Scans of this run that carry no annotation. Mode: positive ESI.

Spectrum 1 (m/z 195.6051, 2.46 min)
115.0733 0.039; 129.0856 0.193; 142.0959 0.141; 143.1018 0.592; 144.0562 0.065; 146.0705 0.032; 151.0793 0.068; 152.1164 0.254; 156.0922 0.720; 159.0670 0.031; 165.0945 0.080; 166.0660 0.038; 168.0825 0.029; 169.0808 0.060; 172.0733 0.052; 173.0754 0.082; 174.1116 0.273; 178.0860 1.000; 182.0628 0.040; 183.0762 0.048; 187.0952 0.110

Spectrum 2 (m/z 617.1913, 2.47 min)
172.0754 0.129; 200.1060 0.209; 216.0679 0.048; 217.1326 0.185; 218.1396 0.041; 226.0845 0.072; 227.0897 0.040; 245.9369 0.046; 252.0710 0.040; 261.1228 0.106; 267.9414 0.030; 269.0887 0.047; 269.9388 0.029; 270.0739 0.100; 274.9303 0.032; 287.1017 0.030; 288.0877 0.041; 305.1129 1.000; 306.1155 0.162; 307.1138 0.044; 309.9520 0.035; 331.9571 0.041; 393.9714 0.062; 413.9770 0.037; 455.9863 0.040; 477.9845 0.030; 540.0039 0.082; 558.0130 0.057

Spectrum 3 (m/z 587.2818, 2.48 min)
172.0759 0.133; 198.0559 0.030; 200.0694 0.027; 200.1072 0.215; 201.1099 0.021; 217.1336 0.135; 218.1337 0.025; 226.0470 0.026; 226.0869 0.057; 243.1111 0.021; 252.0650 0.025; 261.1236 0.121; 269.0906 0.053; 270.0759 0.133; 271.0779 0.026; 287.1027 0.024; 288.0876 0.047; 305.1138 1.000; 306.1179 0.154

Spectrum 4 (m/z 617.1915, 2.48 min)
172.0761 0.096; 185.9491 0.033; 196.0771 0.038; 198.0556 0.045; 200.1072 0.150; 201.1106 0.067; 217.1344 0.144; 226.0861 0.072; 243.9413 0.054; 245.9348 0.057; 246.9215 0.034; 247.9321 0.044; 250.9129 0.035; 252.0675 0.040; 261.1221 0.120; 267.9414 0.047; 270.0772 0.125; 289.9434 0.035; 305.1134 1.000; 306.1142 0.204; 309.9481 0.046; 329.9615 0.039; 331.9534 0.063; 351.9623 0.051; 393.9724 0.055; 415.9696 0.051; 475.9947 0.035; 540.0025 0.076

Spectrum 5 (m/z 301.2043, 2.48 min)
89.0590 0.284; 133.0854 0.300; 134.0885 0.023; 177.1115 0.144; 195.1238 0.020; 239.1494 0.024; 283.1755 1.000; 284.1789 0.118; 285.1788 0.023

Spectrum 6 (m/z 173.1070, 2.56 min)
85.0459 0.021; 86.0621 0.029; 86.0930 0.033; 98.0611 0.015; 100.0731 0.020; 102.0593 0.019; 126.0445 0.014; 126.0901 0.032; 127.0265 0.020; 128.0823 0.171; 131.0932 0.024; 141.0876 0.019; 142.0783 0.018; 145.0704 0.028; 145.1135 0.027; 150.0123 0.055; 152.1203 0.026; 154.1217 0.027; 156.1380 0.014; 156.9787 0.023; 157.0652 0.019; 160.0916 0.018; 164.8768 0.019; 171.0901 0.016; 173.1067 1.000

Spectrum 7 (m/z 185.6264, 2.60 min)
84.0786 0.228; 85.0704 0.112; 88.0375 0.156; 97.0699 0.174; 113.1017 0.101; 114.1026 0.192; 122.0831 0.120; 123.1056 0.116; 124.0764 0.098; 130.0849 0.917; 131.0616 0.109; 131.0878 0.210; 135.0943 0.239; 136.0951 0.112; 138.1233 0.163; 140.0836 0.116; 141.1284 0.388; 142.1203 0.442; 149.1012 0.101; 154.0842 0.123; 165.1390 1.000; 166.1220 0.109; 170.1160 0.594; 178.1376 0.156; 179.1535 0.254; 180.1579 0.149; 182.1652 0.123; 182.9585 0.145

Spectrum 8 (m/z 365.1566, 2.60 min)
305.1570 0.073; 306.1589 0.020; 363.1620 1.000; 365.1552 0.745

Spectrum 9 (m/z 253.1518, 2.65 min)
85.0817 0.039; 86.0946 0.077; 97.0931 0.043; 107.0601 0.043; 108.0600 0.040; 120.0423 0.040; 125.9551 0.049; 127.1149 0.042; 133.0878 0.049; 134.0343 0.046; 148.0696 0.046; 152.0695 0.039; 153.1103 0.040; 169.1322 0.153; 175.0197 0.071; 184.1003 0.039; 188.0142 0.039; 190.1239 0.049; 209.1332 0.086; 210.0675 0.040; 211.0807 0.055; 217.0681 0.043; 224.1383 0.057; 237.0933 0.040; 238.1661 0.040; 243.0826 0.092; 251.1143 0.068; 253.1534 1.000

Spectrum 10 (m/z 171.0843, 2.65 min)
81.0429 0.057; 86.0192 0.053; 86.0965 0.063; 105.8493 0.039; 107.0259 0.043; 107.0468 0.047; 110.0598 0.039; 128.0404 0.039; 128.0800 0.079; 131.0481 0.085; 142.1197 0.037; 143.1193 0.039; 145.0543 0.053; 146.0689 0.034; 152.1046 0.076; 153.0929 0.064; 154.0236 0.047; 157.0464 0.049; 162.1359 0.059; 171.0833 1.000

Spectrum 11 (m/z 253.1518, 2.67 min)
84.0442 0.091; 86.0934 0.279; 104.1078 0.111; 114.0517 0.117; 123.1033 0.107; 152.1246 0.168; 158.0718 0.077; 165.1474 0.087; 165.9652 0.077; 169.1252 0.104; 169.1611 0.097; 170.1114 0.111; 172.0488 0.077; 179.1137 0.094; 191.0934 0.097; 191.1487 0.107; 193.1357 0.087; 195.1115 0.081; 200.1651 0.087; 204.1100 0.084; 208.1461 0.128; 219.8509 0.141; 221.0586 0.081; 222.1140 0.134; 226.1012 0.084; 227.0826 0.084; 244.1751 0.154; 253.1535 1.000

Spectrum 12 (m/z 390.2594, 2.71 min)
89.0591 0.386; 133.0853 0.359; 134.0887 0.028; 177.1115 0.174; 178.1153 0.021; 221.1394 0.053; 265.1650 0.030; 283.1749 0.028; 327.2003 0.030; 371.2278 1.000; 372.2313 0.238; 373.2326 0.047; 388.2539 0.164

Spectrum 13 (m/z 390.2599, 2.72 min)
89.0589 0.385; 133.0851 0.388; 134.0888 0.021; 177.1114 0.205; 178.1155 0.021; 221.1378 0.042; 265.1651 0.026; 283.1758 0.029; 327.2028 0.035; 353.2174 0.020; 371.2279 1.000; 372.2315 0.223; 373.2332 0.046; 388.2542 0.162

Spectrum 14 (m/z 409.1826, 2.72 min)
121.0270 0.026; 349.1826 0.139; 407.1891 1.000; 409.1846 0.230

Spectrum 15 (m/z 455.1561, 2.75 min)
96.0549 0.050; 116.0717 0.043; 183.0764 0.046; 211.0878 0.060; 212.0868 0.079; 237.1008 0.040; 238.0882 0.077; 255.1124 0.040; 262.0939 0.039; 266.1032 0.037; 279.1116 0.037; 280.0973 0.045; 283.1101 0.064; 285.0885 0.038; 291.1242 0.051; 298.1058 0.084; 300.1364 0.038; 325.1188 0.346; 326.1219 0.072; 332.1245 0.061; 333.1378 0.098; 347.1478 0.042; 350.1531 0.038; 375.1412 0.087; 392.1722 0.043; 393.1558 1.000; 394.1575 0.150; 437.1457 0.109

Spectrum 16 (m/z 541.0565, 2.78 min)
116.0275 0.039; 156.0109 0.349; 157.0163 0.045; 158.0069 0.026; 271.0316 1.000; 272.0353 0.100; 272.2307 0.050; 273.0290 0.082

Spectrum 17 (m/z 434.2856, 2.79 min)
89.0589 0.390; 133.0855 0.400; 134.0884 0.033; 177.1116 0.192; 221.1382 0.068; 265.1629 0.029; 327.1993 0.030; 371.2285 0.034; 415.2538 1.000; 416.2570 0.203; 417.2608 0.045; 432.2804 0.322

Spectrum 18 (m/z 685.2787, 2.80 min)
89.0594 0.149; 133.0853 0.194; 156.0098 0.119; 177.1119 0.111; 221.1405 0.028; 271.0316 0.065; 272.2310 0.074; 415.2538 1.000; 416.2571 0.189; 417.2565 0.037

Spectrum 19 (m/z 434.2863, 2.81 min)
89.0591 0.292; 133.0852 0.373; 134.0890 0.025; 177.1118 0.199; 221.1380 0.072; 265.1644 0.033; 327.2000 0.035; 371.2263 0.036; 415.2538 1.000; 416.2570 0.241; 417.2598 0.055; 432.2804 0.341; 434.2862 0.024

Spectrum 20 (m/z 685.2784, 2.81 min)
89.0585 0.124; 89.1057 0.026; 133.0849 0.334; 156.0123 0.079; 177.1107 0.131; 178.1177 0.024; 221.1415 0.023; 268.1079 0.027; 271.0321 0.101; 272.0313 0.031; 272.2326 0.140; 415.2519 1.000; 416.2555 0.275; 417.2616 0.045

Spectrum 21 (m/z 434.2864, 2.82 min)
89.0590 0.290; 133.0853 0.376; 134.0896 0.021; 177.1119 0.209; 221.1381 0.073; 265.1636 0.026; 327.2006 0.036; 371.2255 0.035; 415.2538 1.000; 416.2568 0.238; 417.2575 0.048; 432.2803 0.355; 434.2854 0.025

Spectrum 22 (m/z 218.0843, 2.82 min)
82.0578 0.065; 86.0577 0.098; 97.9884 0.070; 110.0575 0.073; 116.0242 0.110; 124.0735 0.173; 126.0866 0.130; 134.0554 0.108; 140.0665 0.068; 144.0480 0.080; 154.0177 0.083; 161.0745 0.145; 162.1028 0.065; 164.9644 0.068; 165.0137 0.083; 170.0821 0.719; 171.0829 0.078; 172.0758 0.223; 172.9745 0.068; 176.0729 0.065; 182.1147 0.103; 187.0885 0.927; 188.0962 0.438; 194.0255 0.088; 200.0177 0.083; 202.1101 0.070; 208.0086 0.085; 218.0823 1.000

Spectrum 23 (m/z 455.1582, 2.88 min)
89.0580 0.213; 96.0558 0.166; 109.0375 0.068; 121.0334 0.063; 133.0835 0.143; 155.0429 0.113; 212.0829 0.085; 217.0377 0.072; 221.1400 0.055; 224.0720 0.060; 238.1080 0.078; 241.0985 0.076; 242.1009 0.060; 255.1113 0.125; 263.1114 0.077; 266.1030 0.088; 289.1194 0.060; 298.1087 0.074; 301.1201 0.252; 305.1440 0.071; 325.1172 0.333; 333.1353 0.204; 358.1299 0.056; 375.1469 0.299; 376.1506 0.060; 393.1562 1.000; 394.1609 0.232; 452.2218 0.060

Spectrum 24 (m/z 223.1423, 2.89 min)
91.0537 0.112; 105.0741 0.087; 119.0491 0.049; 121.0252 0.084; 135.0953 0.084; 136.0517 0.060; 148.9918 0.060; 149.0214 0.052; 151.1254 0.104; 155.0878 0.084; 161.0262 0.065; 162.1189 0.065; 168.0839 0.082; 175.0317 0.057; 177.0428 0.087; 178.1610 0.052; 179.0938 0.114; 186.0816 0.084; 187.0883 0.057; 190.0706 0.087; 195.0922 0.071; 196.1627 0.052; 200.0096 0.071; 200.9930 0.052; 205.1275 0.074; 208.0938 0.076; 209.1186 0.079; 223.1438 1.000

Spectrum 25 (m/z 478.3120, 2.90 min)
89.0591 0.376; 131.0704 0.021; 133.0854 0.394; 177.1116 0.196; 221.1376 0.075; 265.1642 0.038; 371.2278 0.029; 415.2535 0.035; 459.2801 1.000; 460.2834 0.247; 461.2849 0.050; 476.3063 0.543; 478.3124 0.032

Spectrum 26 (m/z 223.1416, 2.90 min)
110.0711 0.049; 119.0516 0.081; 121.0654 0.070; 124.1106 0.068; 125.0832 0.065; 127.0529 0.124; 130.9931 0.078; 135.0454 0.073; 135.0637 0.084; 136.1107 0.076; 139.0928 0.086; 165.0507 0.057; 178.1251 0.089; 178.1662 0.065; 179.1178 0.062; 181.1295 0.105; 195.1057 0.065; 207.1009 0.070; 207.1817 0.054; 213.1461 0.086; 215.1273 0.078; 223.1446 1.000

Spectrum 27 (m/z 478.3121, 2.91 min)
89.0591 0.294; 133.0853 0.355; 134.0891 0.024; 177.1115 0.219; 221.1380 0.073; 265.1645 0.045; 309.1907 0.027; 371.2281 0.027; 415.2537 0.036; 459.2801 1.000; 460.2834 0.243; 461.2862 0.050; 476.3065 0.574; 478.3118 0.036

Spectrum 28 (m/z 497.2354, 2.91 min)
133.0870 0.019; 152.0616 0.010; 189.1706 0.014; 191.2453 0.011; 200.0171 0.009; 247.1127 0.013; 277.1185 0.009; 279.1371 0.011; 289.1107 0.009; 295.1792 0.011; 307.9616 0.010; 310.1260 0.009; 315.1300 0.014; 319.0678 0.011; 327.1384 0.010; 330.1592 0.016; 338.0227 0.009; 352.8286 0.012; 361.1238 0.010; 408.1655 0.014; 409.0032 0.011; 414.1981 0.010; 435.1891 0.014; 437.2404 0.023; 438.1942 0.010; 495.1057 0.012; 495.2396 0.223; 497.2346 1.000

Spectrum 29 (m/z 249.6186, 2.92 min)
89.0509 0.048; 100.9913 0.048; 117.0384 0.061; 127.1242 0.068; 140.0556 0.074; 145.0161 0.098; 145.0835 0.071; 148.0534 0.060; 159.0937 0.055; 161.0657 0.368; 163.0264 0.205; 174.0734 0.152; 181.0390 0.149; 183.0812 0.315; 189.0442 0.320; 197.0125 0.056; 205.0370 0.050; 205.0910 0.217; 207.0520 0.394; 215.0558 0.050; 227.0723 0.050; 227.1042 1.000; 228.1033 0.164; 232.1194 0.055; 233.0359 0.084; 233.0695 0.353; 233.2112 0.056; 240.1150 0.055

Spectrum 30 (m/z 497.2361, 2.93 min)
437.2344 0.155; 438.2354 0.030; 495.2411 1.000; 497.2381 0.238

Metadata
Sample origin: Homo sapiens
Acquired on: maXis
Study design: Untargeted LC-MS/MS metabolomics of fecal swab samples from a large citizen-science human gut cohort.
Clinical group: unhealthy (not otherwise specified)
Extract: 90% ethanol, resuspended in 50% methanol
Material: feces
Project: AmericanGut3K dataset
